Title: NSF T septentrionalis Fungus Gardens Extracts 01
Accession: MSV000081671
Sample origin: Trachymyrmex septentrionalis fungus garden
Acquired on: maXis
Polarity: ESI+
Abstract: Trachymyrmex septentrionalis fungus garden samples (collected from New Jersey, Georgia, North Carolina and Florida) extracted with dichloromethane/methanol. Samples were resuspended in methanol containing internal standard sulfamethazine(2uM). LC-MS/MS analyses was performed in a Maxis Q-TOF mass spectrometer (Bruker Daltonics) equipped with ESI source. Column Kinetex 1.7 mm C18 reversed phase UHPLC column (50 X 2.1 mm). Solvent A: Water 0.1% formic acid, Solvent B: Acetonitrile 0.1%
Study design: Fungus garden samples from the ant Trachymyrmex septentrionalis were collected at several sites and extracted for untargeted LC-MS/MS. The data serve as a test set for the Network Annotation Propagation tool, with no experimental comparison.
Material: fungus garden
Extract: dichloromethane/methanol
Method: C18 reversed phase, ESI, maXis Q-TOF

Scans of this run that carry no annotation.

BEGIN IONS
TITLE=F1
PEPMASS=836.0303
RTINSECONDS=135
265.1618 12
284.9734 9
319.9246 10
359.0403 9
435.9741 12
459.1064 15
510.1357 10
527.1234 12
574.5593 16
600.0732 7
613.9618 13
616.1863 8
643.8056 7
662.8347 7
667.1497 11
675.9896 12
676.9944 8
737.0059 8
737.9702 8
807.9990 100
809.0089 14
836.0220 29
END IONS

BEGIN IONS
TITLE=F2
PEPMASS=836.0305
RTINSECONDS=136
215.0344 9
342.9943 16
377.1342 17
381.1563 10
564.6195 12
580.0364 7
582.4293 9
586.8612 10
588.2462 7
600.7744 8
610.9344 9
625.1221 10
663.9626 9
690.1823 14
696.9896 10
734.0394 10
774.3971 8
808.0053 100
809.0089 11
809.1819 9
833.3514 7
836.0386 53
END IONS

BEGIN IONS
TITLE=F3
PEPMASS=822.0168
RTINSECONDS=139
313.9679 25
347.0587 30
391.3219 8
433.4905 15
481.1335 14
486.9054 29
501.8820 15
505.1067 15
518.8441 11
522.1786 14
524.9037 9
553.0814 18
570.4255 23
614.9149 15
630.9536 9
641.0439 21
658.1942 19
683.3035 11
731.2283 16
733.1081 12
817.6151 19
822.0162 100
END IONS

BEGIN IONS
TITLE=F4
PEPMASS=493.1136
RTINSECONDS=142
217.0224 8
231.1699 11
241.0528 10
251.0727 8
253.0821 10
284.0412 8
301.0719 100
301.1461 7
318.9670 10
319.0775 7
343.8394 10
366.0980 9
371.0667 6
372.1110 8
394.0912 10
412.0971 19
431.9784 8
441.7812 8
465.1630 11
471.1818 7
475.1500 8
483.1723 7
END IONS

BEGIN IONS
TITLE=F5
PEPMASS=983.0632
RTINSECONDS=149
392.1295 10
410.9160 7
478.1036 7
506.2169 17
524.8900 8
648.0420 8
673.0989 15
692.7222 8
703.9449 15
722.3010 11
724.8248 19
731.9677 9
736.9650 10
745.0697 13
781.4815 9
796.9999 10
803.9464 10
820.3134 8
892.9030 8
922.0067 100
922.9928 9
924.0023 24
END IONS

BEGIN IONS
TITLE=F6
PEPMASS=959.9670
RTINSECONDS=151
215.0396 18
273.9227 15
331.1283 21
382.9336 17
389.9806 19
392.3031 18
395.0773 21
424.9337 14
431.0351 16
436.9867 17
451.4926 20
495.6027 25
575.5372 16
712.9725 30
731.6075 20
741.5848 16
762.8918 15
825.9764 27
912.4209 16
957.3997 18
957.9948 100
958.1791 21
END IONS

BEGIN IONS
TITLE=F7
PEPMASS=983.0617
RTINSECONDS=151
223.0639 13
301.0860 24
307.0970 17
467.0456 12
504.4777 15
564.0917 17
667.7106 16
669.1533 13
709.9819 13
717.4664 14
750.9436 12
756.2046 12
759.2315 11
780.7257 13
792.0897 12
812.1643 11
902.2760 12
922.0110 100
923.0222 26
924.0229 12
941.4727 17
943.9993 18
END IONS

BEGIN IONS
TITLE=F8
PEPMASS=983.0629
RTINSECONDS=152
299.0612 12
416.0316 8
445.4500 14
469.0854 12
519.1794 10
538.6755 11
662.4871 9
691.1786 11
712.8175 10
723.9943 12
744.1456 10
808.9871 10
813.0442 9
839.4490 13
848.2173 11
849.6161 11
851.8693 16
864.9288 9
886.9004 9
922.0046 100
923.0280 25
944.0023 9
END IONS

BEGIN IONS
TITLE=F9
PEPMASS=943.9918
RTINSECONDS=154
283.1118 6
367.6689 7
395.1207 7
420.1893 4
424.4878 7
433.9850 6
442.4882 14
491.1403 5
492.9509 4
508.5125 6
601.1843 4
658.9351 4
676.1709 7
689.6071 7
785.6508 5
789.9957 4
820.8439 6
863.1945 4
867.1926 4
902.0032 8
921.9968 4
943.9919 100
END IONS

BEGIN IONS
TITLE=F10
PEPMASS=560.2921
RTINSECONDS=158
203.1009 40
217.1171 100
217.2366 8
226.0342 8
231.0963 74
232.1036 8
281.1269 7
292.2051 8
302.0877 11
335.0478 19
344.7221 9
355.1967 11
375.9525 7
381.8837 7
387.1843 6
413.0161 7
427.9825 9
433.9041 7
439.9761 12
457.2873 9
490.1262 7
502.2464 8
END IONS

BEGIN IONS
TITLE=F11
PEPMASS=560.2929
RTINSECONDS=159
183.1475 10
186.0741 11
199.1069 11
203.1027 50
204.0942 12
209.0896 13
217.1176 89
218.1215 26
229.1549 15
230.0217 10
231.0980 100
236.1390 14
279.1152 11
282.1768 14
301.0733 20
338.8904 14
369.1891 13
423.0758 11
442.4955 19
483.0139 12
485.1767 10
543.0380 11
END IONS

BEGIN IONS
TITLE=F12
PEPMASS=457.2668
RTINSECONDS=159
201.1275 10
225.1313 17
229.1555 100
230.1544 12
251.1178 16
254.1478 13
258.1445 15
267.9660 10
288.9732 18
291.1413 11
294.1078 19
303.0499 16
319.0860 13
322.1884 13
336.0408 18
341.9221 13
347.1600 12
371.0739 11
374.6755 20
381.1321 17
417.1895 17
441.1469 13
END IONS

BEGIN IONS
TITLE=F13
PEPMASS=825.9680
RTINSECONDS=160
187.0730 5
255.1525 5
351.1030 4
375.0496 6
383.1054 4
471.1553 4
479.0400 7
491.1290 4
528.2923 4
540.2420 4
546.1066 6
585.3140 5
589.9287 6
612.1208 4
641.8090 5
650.2531 5
684.8710 4
685.9682 4
730.6497 5
775.1771 4
822.0115 15
825.9669 100
END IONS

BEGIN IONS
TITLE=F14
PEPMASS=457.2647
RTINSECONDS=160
201.1300 6
209.0921 8
209.1257 7
214.1214 10
226.1608 12
227.1054 8
229.1555 100
230.1565 20
235.1167 8
240.1264 11
259.0844 9
260.0866 8
264.9867 9
289.1823 6
335.0347 8
342.1780 12
343.1918 6
363.2161 5
373.1315 15
384.9759 7
394.0945 7
435.2278 6
END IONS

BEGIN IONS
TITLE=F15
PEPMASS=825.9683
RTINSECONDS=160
398.1243 5
425.8540 5
428.9366 5
483.0273 9
505.2283 5
517.8994 5
524.4756 7
549.1397 7
558.0358 6
560.1488 6
568.1245 5
569.2387 7
573.0592 8
592.9552 5
628.1230 5
649.0300 6
695.1382 6
822.0215 16
822.9998 8
823.0792 9
824.3726 5
825.9651 100
END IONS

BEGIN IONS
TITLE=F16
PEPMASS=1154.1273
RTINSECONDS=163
233.1251 13
399.2323 6
437.2251 7
518.1411 8
521.5020 5
577.4287 7
587.7384 4
608.3102 6
632.9398 5
687.4454 7
691.3596 4
862.2726 5
870.8429 5
888.7797 6
943.9849 100
944.9918 28
945.9918 7
991.0301 5
1007.0690 7
1028.7452 7
1135.9487 4
1151.8583 6
END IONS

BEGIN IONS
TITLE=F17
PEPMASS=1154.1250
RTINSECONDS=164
594.5607 11
606.7401 9
643.4399 7
721.2447 8
733.9952 8
815.3169 8
818.9449 11
821.1843 11
833.1546 9
838.3028 10
870.6543 9
922.0002 12
942.6232 9
943.9913 100
944.1458 8
944.2045 8
944.9846 17
945.8161 10
996.3644 10
1038.9871 7
1081.6528 8
1093.9456 11
END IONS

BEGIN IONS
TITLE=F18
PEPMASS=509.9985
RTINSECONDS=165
181.1271 9
185.0948 11
185.1196 8
197.1299 15
203.1112 10
213.1247 100
232.1498 9
254.1429 9
312.1894 18
312.9751 11
319.0280 12
321.9688 14
349.1585 12
363.1728 15
390.1265 8
395.4713 8
404.4945 10
415.2563 13
446.7656 8
451.4936 8
465.2375 9
474.9232 8
END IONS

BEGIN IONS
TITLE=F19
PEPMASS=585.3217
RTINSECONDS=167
197.1253 23
226.1190 100
252.9449 20
253.9984 20
261.1448 18
281.0905 17
303.1047 18
307.1750 38
308.1599 21
321.1942 21
325.1839 43
339.2073 27
339.2940 18
348.9959 17
360.0918 21
371.1906 20
389.2115 17
395.0937 18
473.2935 16
486.2679 30
487.2570 34
583.1928 22
END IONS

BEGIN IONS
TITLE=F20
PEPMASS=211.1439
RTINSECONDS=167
183.1482 89
186.0652 12
194.1199 27
195.0912 6
209.1256 11
211.1464 100
END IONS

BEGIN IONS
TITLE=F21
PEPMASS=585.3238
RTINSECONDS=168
196.1468 19
197.1265 19
226.1174 100
227.1196 43
307.1724 16
325.1867 18
339.1965 38
340.2031 32
355.1572 22
363.1339 14
370.6699 14
371.1898 39
375.1885 19
386.4686 15
410.2890 16
468.2489 25
469.2298 40
470.2343 28
473.2424 15
486.2569 53
487.2638 43
583.1961 17
END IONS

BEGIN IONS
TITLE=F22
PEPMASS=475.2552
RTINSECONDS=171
197.1294 14
198.1417 3
229.1105 3
229.1571 4
233.1265 100
234.1298 10
239.1003 2
244.1290 3
261.1239 40
262.1245 3
279.1356 35
280.1424 3
332.1376 3
342.1951 4
353.0007 4
360.2132 4
361.1879 3
376.2052 4
397.9375 3
411.0796 3
419.2742 5
473.2451 5
END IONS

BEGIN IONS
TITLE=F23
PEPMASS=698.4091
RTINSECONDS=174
183.1492 35
211.1505 23
217.1215 26
268.1666 28
269.1696 15
294.1804 33
312.1933 100
313.1921 21
318.1694 38
319.1761 15
339.1990 14
373.1905 15
383.2285 35
405.0055 15
411.2700 15
434.0397 14
482.2879 15
485.1871 16
510.3003 14
528.3062 41
592.7429 15
594.7120 15
END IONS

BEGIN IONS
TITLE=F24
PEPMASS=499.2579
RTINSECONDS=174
209.0920 16
217.1161 62
222.1218 16
231.1753 17
261.0985 15
291.1408 17
296.1720 16
304.0654 13
314.1797 20
318.1618 18
319.1376 14
347.1562 25
356.4365 17
363.1718 26
364.1768 23
367.1869 19
435.1473 15
438.1592 17
446.2077 16
453.2005 75
454.2223 16
474.2119 100
END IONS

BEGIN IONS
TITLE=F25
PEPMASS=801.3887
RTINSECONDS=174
196.0608 7
213.1217 100
214.1243 16
296.2194 9
326.1700 22
327.1745 9
356.9978 10
393.2157 9
409.2094 18
427.2217 33
457.4530 8
475.1841 7
508.1667 7
516.2495 8
525.9785 8
533.3691 7
541.1904 8
573.0760 9
577.1396 7
593.2762 7
609.1192 7
627.2057 9
END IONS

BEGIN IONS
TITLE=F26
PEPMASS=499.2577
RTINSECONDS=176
191.0817 15
199.1099 9
217.1190 45
219.1220 7
229.1540 10
240.1329 9
263.1412 7
314.1787 23
315.1756 8
321.1910 12
346.1546 14
363.1729 17
364.1847 9
376.1725 9
377.9978 9
387.2138 10
446.2079 22
453.2018 26
454.2070 7
456.2051 9
474.2107 100
475.2231 8
END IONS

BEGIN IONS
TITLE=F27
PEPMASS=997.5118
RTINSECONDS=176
233.1298 21
314.1666 26
322.0879 15
370.8368 18
474.2097 34
491.1565 18
525.3019 15
625.5421 16
657.3472 16
658.9372 14
670.1920 16
684.3434 100
685.3541 58
686.3428 24
694.2583 14
701.5331 14
755.2354 19
771.0228 16
789.3994 14
870.2156 14
921.9980 38
997.5134 96
END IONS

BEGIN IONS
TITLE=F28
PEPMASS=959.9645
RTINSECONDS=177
233.1231 15
354.9623 15
520.2004 14
524.1187 14
551.5717 14
557.2879 14
562.5442 18
565.1879 17
587.0729 21
592.5181 14
599.1242 18
610.6649 14
633.1797 17
640.4678 15
642.2393 17
675.1290 15
755.6499 20
861.6586 18
922.0032 23
939.8865 15
941.0125 16
957.9916 100
END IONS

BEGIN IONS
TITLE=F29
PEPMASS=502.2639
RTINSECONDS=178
191.0817 35
222.1225 75
223.1261 28
231.1473 19
240.1340 100
241.1409 29
263.1415 22
266.1219 21
292.0340 19
314.1690 19
343.1257 24
346.1529 26
359.2243 25
363.1817 34
364.1921 26
369.1915 52
370.1981 21
387.2018 42
446.2073 28
453.2019 39
474.2060 35
475.2144 34
END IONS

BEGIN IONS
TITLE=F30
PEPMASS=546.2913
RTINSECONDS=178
182.1012 9
233.1319 100
234.1309 14
241.1590 12
245.0103 10
253.1311 11
261.1213 57
262.1294 39
263.1761 11
264.0262 12
279.1339 9
337.1169 9
340.1844 9
342.0874 17
342.6798 14
377.1484 10
399.7017 10
431.2272 9
459.1417 9
474.2688 9
513.2067 13
519.2244 13
END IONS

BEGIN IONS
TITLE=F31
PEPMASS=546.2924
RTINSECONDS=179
214.1196 13
215.1414 26
230.1367 11
233.1289 100
235.1323 9
245.1204 19
251.9537 11
253.0954 12
261.1225 63
261.1652 15
262.0972 10
270.0103 14
280.1453 21
281.1649 12
303.0607 10
303.1485 10
317.9557 11
332.1584 11
374.1249 10
412.1877 10
451.2419 10
476.2350 11
END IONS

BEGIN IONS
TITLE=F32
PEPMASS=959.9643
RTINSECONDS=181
376.1849 10
424.4936 11
432.5073 8
446.4282 10
465.2315 9
480.4922 16
498.4859 10
499.4577 9
516.0965 9
554.9565 10
589.2122 9
623.5327 11
628.2885 10
654.0366 10
665.6266 10
671.2001 9
754.5654 9
770.0032 9
774.6661 10
902.0268 14
922.0095 9
957.9954 100
END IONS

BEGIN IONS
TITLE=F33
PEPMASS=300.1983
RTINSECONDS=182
189.1225 13
202.1079 58
203.1096 9
211.1431 7
216.1222 100
218.1282 15
223.1149 8
227.0265 14
235.1224 8
238.0423 13
239.0924 18
242.1411 20
247.1274 10
247.2502 10
258.1098 18
268.1595 10
280.1490 10
282.9704 9
283.1113 9
286.1112 9
296.0903 18
300.1940 14
END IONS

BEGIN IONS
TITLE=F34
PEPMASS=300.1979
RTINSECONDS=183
180.9586 10
202.1068 100
206.1569 14
216.1251 43
217.1306 24
228.1133 11
230.8647 9
238.1346 13
239.0859 40
240.0970 11
242.1389 9
242.9965 10
249.0800 10
258.1164 8
259.1083 14
267.0328 11
271.1245 9
274.1525 8
281.2241 11
284.1863 11
285.2782 19
290.1847 9
END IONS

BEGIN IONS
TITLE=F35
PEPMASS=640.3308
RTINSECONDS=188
197.1297 16
198.1224 29
226.1202 12
231.0940 8
243.1327 20
244.1336 9
256.1259 17
261.0453 8
261.1402 8
272.1804 8
284.1212 61
302.1331 39
318.1621 10
352.2077 8
357.1937 9
367.9656 11
397.2052 19
415.2198 100
416.2236 30
427.2193 11
477.2677 8
485.1720 8
END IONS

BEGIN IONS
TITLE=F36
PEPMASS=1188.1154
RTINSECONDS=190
267.1128 72
268.1166 7
287.0503 4
441.1588 3
472.0054 4
512.5408 4
519.1608 4
555.0491 5
639.0994 4
647.0195 4
774.4135 4
783.0106 6
832.2034 6
832.7029 5
850.6978 6
857.8143 4
943.9963 100
944.9863 19
945.9894 8
974.9032 4
1076.8933 4
1186.3251 4
END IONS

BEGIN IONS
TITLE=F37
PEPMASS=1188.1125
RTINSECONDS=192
267.1100 76
268.1139 15
317.1525 4
473.7980 4
525.4930 3
532.2468 4
543.4740 4
602.5399 3
630.5125 4
708.2670 4
732.0512 5
758.1743 4
759.5962 4
774.5806 4
785.2342 3
921.2277 4
925.6542 3
938.0643 3
943.9955 100
944.9898 18
945.9816 8
1078.7915 5
END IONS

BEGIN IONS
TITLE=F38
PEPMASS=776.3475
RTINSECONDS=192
203.1046 33
204.1083 14
322.1397 18
325.2364 16
340.1488 56
341.1517 23
367.1727 14
383.1863 17
384.2061 15
397.0638 11
411.1931 86
412.1838 30
413.1880 11
439.1049 15
458.1862 10
468.1224 17
513.0551 16
564.3149 11
601.2244 11
693.9907 100
694.9873 20
734.3997 11
END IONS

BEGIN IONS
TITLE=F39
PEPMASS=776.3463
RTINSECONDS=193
203.1047 52
215.1390 9
225.1149 18
226.1469 9
241.0401 9
340.1523 62
341.1879 9
344.9099 12
366.1658 31
367.1675 9
383.1913 47
401.1609 9
411.1860 100
412.1887 34
453.2388 11
513.6893 9
515.9302 9
534.9654 10
546.2491 11
566.3465 12
693.9722 14
694.0102 11
END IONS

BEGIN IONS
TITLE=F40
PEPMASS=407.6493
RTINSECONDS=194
185.0927 33
197.1272 45
214.0985 28
224.0875 27
224.1116 28
227.1125 29
242.0852 36
244.1322 29
245.1124 32
252.0758 28
256.1237 26
272.1267 28
274.1145 30
278.0685 27
312.1242 26
319.0984 100
341.1234 30
342.2661 26
343.6933 26
349.1111 36
364.1361 65
391.2397 26
END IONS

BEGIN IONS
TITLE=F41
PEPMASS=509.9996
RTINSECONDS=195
173.0927 42
187.1075 33
217.1022 36
227.0944 41
238.0759 43
243.1096 34
255.0734 39
269.0197 34
274.1275 38
339.9851 46
369.2365 36
370.8464 33
385.6826 35
386.4756 100
395.4716 60
397.4803 38
424.4753 56
426.4762 40
433.9488 49
449.4294 49
451.4847 69
480.4923 71
END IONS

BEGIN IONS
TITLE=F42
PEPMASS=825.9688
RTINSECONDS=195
291.0105 7
311.1432 4
369.1955 4
369.2890 5
407.0724 6
457.2205 4
459.9725 4
496.9791 5
508.6129 4
561.9319 4
572.2444 4
595.3107 5
632.5020 5
694.9548 5
695.9432 4
697.1428 5
714.2624 4
737.3015 5
765.1106 4
802.0472 5
823.0315 7
825.9680 100
END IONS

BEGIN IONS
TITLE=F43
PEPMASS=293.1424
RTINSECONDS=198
174.0731 7
183.0718 6
185.1215 4
189.0351 5
189.0686 5
196.0808 5
216.1158 11
218.1074 4
219.0982 4
233.0686 27
240.1116 8
249.1151 8
251.0837 7
255.0826 4
259.0884 8
264.1220 5
271.1278 36
272.1433 6
277.0934 28
278.0995 5
286.1659 5
293.1444 100
END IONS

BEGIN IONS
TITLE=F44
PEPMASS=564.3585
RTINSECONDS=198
163.9549 31
175.0964 36
177.1144 97
181.1294 56
186.1251 30
201.1235 29
209.1248 100
229.1637 47
230.0839 30
261.1326 40
280.1548 30
285.1017 33
327.1957 42
352.0977 36
417.2000 31
418.1261 29
424.4741 36
425.2456 33
444.3166 29
482.1887 43
517.1548 32
544.9962 36
END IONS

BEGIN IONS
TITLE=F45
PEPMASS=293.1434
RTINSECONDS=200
171.0839 10
190.1555 10
202.1057 15
204.1239 12
207.0573 11
210.0542 6
216.1226 15
222.1250 9
229.0792 7
232.1186 15
242.1370 12
249.1194 21
251.1485 11
259.0872 73
268.9221 7
271.1237 9
273.1077 10
277.0970 100
278.1126 10
286.1655 10
291.2130 4
293.1435 32
END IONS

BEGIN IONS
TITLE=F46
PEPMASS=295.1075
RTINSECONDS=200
179.0922 8
191.1037 5
205.0762 8
218.0951 6
219.0687 8
230.0840 7
231.0931 18
232.0770 6
241.0577 2
247.3016 3
255.1187 7
257.1437 7
258.0796 12
259.0849 100
260.0866 36
272.9751 3
277.0982 32
278.1058 12
280.1039 5
END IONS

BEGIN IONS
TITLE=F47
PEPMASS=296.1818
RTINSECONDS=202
189.0743 6
196.0315 4
213.0683 2
213.1268 6
224.9469 7
229.1707 5
232.1033 5
234.1257 8
239.1305 4
241.1600 4
248.9708 6
252.1580 4
259.0847 100
260.0841 15
262.1022 7
265.1903 5
277.0961 89
278.0977 22
279.0963 4
281.1572 7
289.0907 8
294.1741 4
END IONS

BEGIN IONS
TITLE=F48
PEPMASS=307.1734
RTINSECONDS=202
178.0064 66
194.1310 94
202.1053 78
213.1369 44
221.1131 74
221.9986 100
222.1180 40
224.1082 83
229.0560 63
231.1461 38
246.1080 52
249.0738 56
261.2852 38
263.9285 68
275.0364 32
282.1780 29
298.0991 65
END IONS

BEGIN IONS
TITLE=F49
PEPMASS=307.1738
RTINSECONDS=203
177.0253 43
177.1122 56
178.0163 47
183.0658 62
196.1389 100
216.1266 52
230.0489 24
231.1365 26
231.9650 41
241.0143 31
242.8553 38
243.0433 38
269.2160 41
271.9832 42
277.1200 19
290.1122 54
294.9493 15
295.0816 31
297.1956 36
305.1391 52
END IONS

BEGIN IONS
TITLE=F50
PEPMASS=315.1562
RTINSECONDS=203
183.0758 6
186.1334 4
189.0437 4
196.0893 4
204.0783 4
207.0537 5
218.0961 9
221.9999 4
223.1499 4
233.0567 4
240.1084 13
244.8147 4
251.0804 17
262.1299 5
271.1293 21
277.0954 12
278.0965 5
284.1418 4
293.1438 33
294.1366 4
298.1924 4
315.1555 100
END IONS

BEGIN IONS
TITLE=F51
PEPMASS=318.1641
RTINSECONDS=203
185.0712 100
206.0898 55
208.1069 45
211.0403 37
215.1066 40
218.0695 36
219.1474 31
226.8678 38
236.0768 30
240.1964 30
251.0830 30
251.1123 42
258.0961 50
278.1223 34
285.1240 41
293.1485 45
294.1432 87
302.1412 39
303.0786 47
315.1602 95
315.6571 77
316.1527 38
END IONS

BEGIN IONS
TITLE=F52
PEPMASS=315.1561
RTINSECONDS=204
174.1152 5
184.0857 6
189.0414 5
196.0872 6
213.1414 6
218.0944 10
226.0998 7
233.0689 10
234.0728 13
251.0802 37
255.1666 6
256.2621 7
259.0912 9
262.1215 6
262.1413 7
268.0097 6
271.1279 7
278.0767 5
293.1411 24
294.1427 10
299.1594 6
315.1561 100
END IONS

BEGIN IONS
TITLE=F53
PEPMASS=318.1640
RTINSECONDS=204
199.0993 31
203.0564 42
215.1326 14
216.9237 17
233.0645 44
234.0715 31
258.1618 19
266.0499 32
269.1521 23
272.0883 28
278.1091 38
278.9628 23
299.0722 33
315.1508 38
315.6562 100
316.1631 26
END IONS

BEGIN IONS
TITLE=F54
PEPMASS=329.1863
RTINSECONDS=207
175.0568 69
181.1658 100
184.0698 47
209.0832 51
213.1266 52
229.0145 45
229.0781 82
243.0886 61
261.1106 59
266.0988 90
268.1180 62
285.1482 60
285.2813 49
288.0843 43
293.1148 45
297.1880 47
299.0052 48
311.1846 45
313.2082 51
314.0511 60
314.1099 53
326.2440 78
END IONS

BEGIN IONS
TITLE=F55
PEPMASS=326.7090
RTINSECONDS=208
173.1476 89
182.1587 40
195.1138 63
197.0460 48
216.9814 66
219.1191 68
220.0859 60
227.1173 48
256.9563 76
262.0413 93
263.1591 47
266.0967 57
281.1720 69
283.1001 25
285.1474 100
285.2746 46
286.2736 73
304.1250 90
309.1363 61
325.1465 52
END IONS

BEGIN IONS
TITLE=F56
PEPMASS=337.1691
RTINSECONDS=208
180.0449 15
189.0410 20
196.0846 31
205.0892 17
215.0950 23
218.0984 14
227.1048 48
233.0678 38
234.0690 30
240.1109 34
251.0376 17
251.0793 71
259.0866 21
271.1259 14
277.0970 100
279.1001 14
295.1107 23
303.1275 16
313.2059 15
315.1491 27
321.1274 49
337.1702 46
END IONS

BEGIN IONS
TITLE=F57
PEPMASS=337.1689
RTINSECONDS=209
174.0710 8
205.0890 6
207.0580 4
217.1334 11
224.1289 6
228.9422 5
235.0792 5
237.0504 5
240.1064 5
241.1204 6
245.1268 4
248.8852 5
259.0831 10
260.0889 8
263.1173 5
270.1448 5
276.0916 7
277.0991 19
278.0980 10
293.1492 15
315.1571 13
337.1671 100
END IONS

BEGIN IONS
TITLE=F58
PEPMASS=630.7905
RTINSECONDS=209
195.1492 14
196.0585 23
204.0764 15
212.1023 100
217.0839 28
250.0861 14
288.1228 27
319.1411 18
327.1654 60
385.1638 14
415.1458 15
421.2877 15
436.1809 13
450.8796 16
478.7022 15
512.2261 16
516.2096 19
534.2174 42
583.2554 15
605.2587 18
619.2645 15
619.3041 62
END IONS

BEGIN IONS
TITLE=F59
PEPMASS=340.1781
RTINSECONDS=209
196.0426 28
197.1205 26
217.1319 26
218.1337 33
227.0878 23
230.0773 34
233.1273 23
234.1036 35
234.1317 24
238.2641 25
251.0809 27
258.2647 22
259.0859 90
265.1008 24
277.0951 99
285.0665 32
300.2119 25
319.0197 22
323.0245 28
324.2159 22
337.6628 100
338.1584 68
END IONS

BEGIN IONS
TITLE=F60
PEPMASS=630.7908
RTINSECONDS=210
196.0737 15
212.1048 22
213.0911 24
217.0874 19
288.1129 23
310.1538 25
326.2067 16
327.1639 100
351.1163 13
360.1781 15
462.0591 14
516.2158 17
521.0054 19
534.2164 27
534.2847 12
535.2234 17
553.3290 15
572.7391 14
582.3154 12
587.1985 12
587.2359 14
612.2100 15
END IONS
